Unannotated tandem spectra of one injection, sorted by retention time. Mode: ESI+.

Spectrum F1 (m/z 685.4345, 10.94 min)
m/z	intensidade
201.1611	0.08
203.9860	0.09
233.1144	0.13
247.9005	0.09
271.1937	0.11
298.2800	0.11
315.1488	0.08
331.2585	0.09
336.9572	0.10
371.2197	0.08
371.2696	0.09
417.2394	0.09
417.7285	0.09
530.9869	0.09
611.3609	0.15
612.0111	0.09
616.7023	0.09
618.3218	0.11
618.3746	0.20
628.7387	0.10
642.3877	0.09
664.4512	0.09
672.5345	0.09
682.5225	0.10
683.4348	0.10
683.4792	0.21
683.5361	0.11
685.4319	1.00

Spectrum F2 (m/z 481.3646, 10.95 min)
m/z	intensidade
85.0302	0.06
122.1106	0.08
135.1194	0.08
139.0386	0.07
150.9810	0.07
158.9468	0.08
173.0859	0.08
184.8868	0.06
191.1040	0.08
203.1762	0.07
208.9259	0.08
261.2230	0.14
271.9190	0.06
289.1781	0.07
298.0679	0.07
300.2035	0.07
339.2087	0.10
355.2239	0.06
357.2732	0.06
359.2586	0.08
371.2641	0.06
386.1118	0.10
397.1302	0.06
445.3641	0.07
461.3597	0.07
479.3155	0.08
479.3544	0.23
481.3683	1.00

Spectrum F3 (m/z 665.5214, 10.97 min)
m/z	intensidade
181.0573	0.06
240.1335	0.06
264.1263	0.07
265.1327	0.06
279.2266	0.06
280.2595	0.09
298.2729	0.08
300.2646	0.07
312.2918	0.10
439.2071	0.09
495.2587	0.06
506.4884	0.22
524.4370	0.07
524.5032	1.00
525.2959	0.06
525.5084	0.48
526.5213	0.12
527.5461	0.06
551.3107	0.06
607.3776	0.08
641.0430	0.07
662.3848	0.06
662.5953	0.07
663.3291	0.09
663.4511	0.10
663.5526	0.09
663.6411	0.06
665.5300	0.57

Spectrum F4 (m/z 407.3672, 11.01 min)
m/z	intensidade
107.0878	0.13
121.1096	0.17
131.0875	0.10
133.1033	0.25
135.1271	0.18
137.1350	0.10
159.1008	0.10
161.0730	0.11
175.1543	0.18
189.1600	0.16
191.1916	0.18
195.1169	0.13
201.1647	0.22
213.1597	0.09
229.1881	0.18
256.2085	0.10
273.2574	0.12
283.2365	0.10
297.2508	0.12
317.0639	0.10
335.0086	0.11
339.3024	0.09
361.8364	0.14
365.0136	0.09
381.2023	0.10
382.8401	0.09
405.1720	0.14
407.3618	1.00

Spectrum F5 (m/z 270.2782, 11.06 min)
m/z	intensidade
158.1020	0.07
162.0793	0.10
169.0027	0.06
172.9977	0.06
190.1034	0.05
202.1015	0.08
225.1017	0.08
243.1221	0.06
270.2765	1.00

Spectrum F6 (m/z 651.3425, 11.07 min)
m/z	intensidade
126.0580	0.17
138.0542	0.59
144.0638	0.21
176.9704	0.16
180.2090	0.13
186.0757	1.00
200.9762	0.18
204.0862	0.27
236.9974	0.20
247.2148	0.19
248.2120	0.13
252.2630	0.17
254.9981	0.15
264.1773	0.14
264.2674	0.41
265.9136	0.14
278.9978	0.61
283.2849	0.14
320.0249	0.15
366.1392	0.82
381.0387	0.22
587.5632	0.14
599.4613	0.14
648.4377	0.18
648.8356	0.28
649.4380	0.29
649.4969	0.21
651.3481	0.63

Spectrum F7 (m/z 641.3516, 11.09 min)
m/z	intensidade
104.1093	0.17
138.0420	0.22
148.9931	0.12
149.0950	0.17
186.0797	0.37
195.0206	0.12
204.0835	0.15
227.0755	0.15
237.0275	0.49
242.0274	0.14
257.2102	0.12
261.0298	0.29
264.2697	0.21
279.2209	0.13
295.1596	0.12
296.2601	0.12
311.2933	0.13
363.0684	0.14
366.1417	0.37
393.2543	0.16
404.0863	0.21
511.2758	0.14
512.2981	0.17
543.2148	0.14
638.3983	0.17
639.4293	0.16
639.4654	0.15
641.3586	1.00

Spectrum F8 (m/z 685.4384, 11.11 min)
m/z	intensidade
86.0989	0.06
121.0683	0.06
145.0675	0.06
170.0629	0.06
184.0701	0.05
187.1429	0.05
217.0444	0.06
217.1221	0.06
239.2379	0.05
284.1614	0.07
309.2152	0.08
314.2339	0.06
314.2834	0.06
347.2689	0.07
362.2350	0.05
366.1286	0.05
382.2452	0.05
418.2253	0.05
542.9410	0.07
563.2626	0.05
595.3331	0.05
612.0152	0.09
664.4544	0.06
682.4742	0.06
682.7148	0.06
683.0596	0.09
683.4685	0.10
685.4361	1.00

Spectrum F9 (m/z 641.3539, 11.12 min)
m/z	intensidade
101.0758	0.05
130.9804	0.08
138.0517	0.07
159.0044	0.07
204.0833	0.08
224.1650	0.05
225.1657	0.07
236.9476	0.06
252.2717	0.08
261.0254	0.07
261.0518	0.07
264.2713	0.08
267.1498	0.07
273.1466	0.05
275.1748	0.06
319.0270	0.05
333.2033	0.07
354.2354	0.08
363.2046	0.06
442.1241	0.08
459.2822	0.06
479.3031	0.07
544.4449	0.06
560.8294	0.07
561.3315	0.05
639.4061	0.07
639.4559	0.10
641.3521	1.00

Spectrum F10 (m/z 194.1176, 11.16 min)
m/z	intensidade
135.0438	1.00
136.0499	0.38
137.0643	0.21
154.0969	0.16

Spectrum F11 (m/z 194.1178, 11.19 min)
m/z	intensidade
115.9508	0.10
135.0455	0.34
136.0432	0.06
140.0887	0.07
166.9846	0.08
172.9882	0.10
176.0821	0.08
178.1085	0.10
190.9887	0.08
194.1153	1.00

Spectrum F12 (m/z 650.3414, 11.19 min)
m/z	intensidade
138.0534	0.14
144.0673	0.11
168.0651	0.24
186.0759	0.25
201.1139	0.10
204.0849	0.26
206.9848	0.10
239.9808	0.13
254.0807	0.09
264.2688	0.26
265.2678	0.16
278.0188	0.14
282.2803	0.09
290.9959	0.09
364.2450	0.11
366.1394	0.58
367.1583	0.08
381.0350	0.12
410.0638	0.08
518.4901	0.15
552.5439	0.10
554.5502	0.09
647.3944	0.09
647.4751	0.22
647.5673	0.15
648.4782	0.14
648.5208	0.12
650.3366	1.00

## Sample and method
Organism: Mus musculus
MS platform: maXis
Sample: method: reverse phase C18, ESI positive, maXis Impact HD; antibiotics: none; time: 6 months; health: T1d, NASH driven HCC, no IgA; strain: C57Bl/6; extract: ethanol-water (9:1); genotype: Iga knockout; treatment: high-fat diet; material: feces
Study: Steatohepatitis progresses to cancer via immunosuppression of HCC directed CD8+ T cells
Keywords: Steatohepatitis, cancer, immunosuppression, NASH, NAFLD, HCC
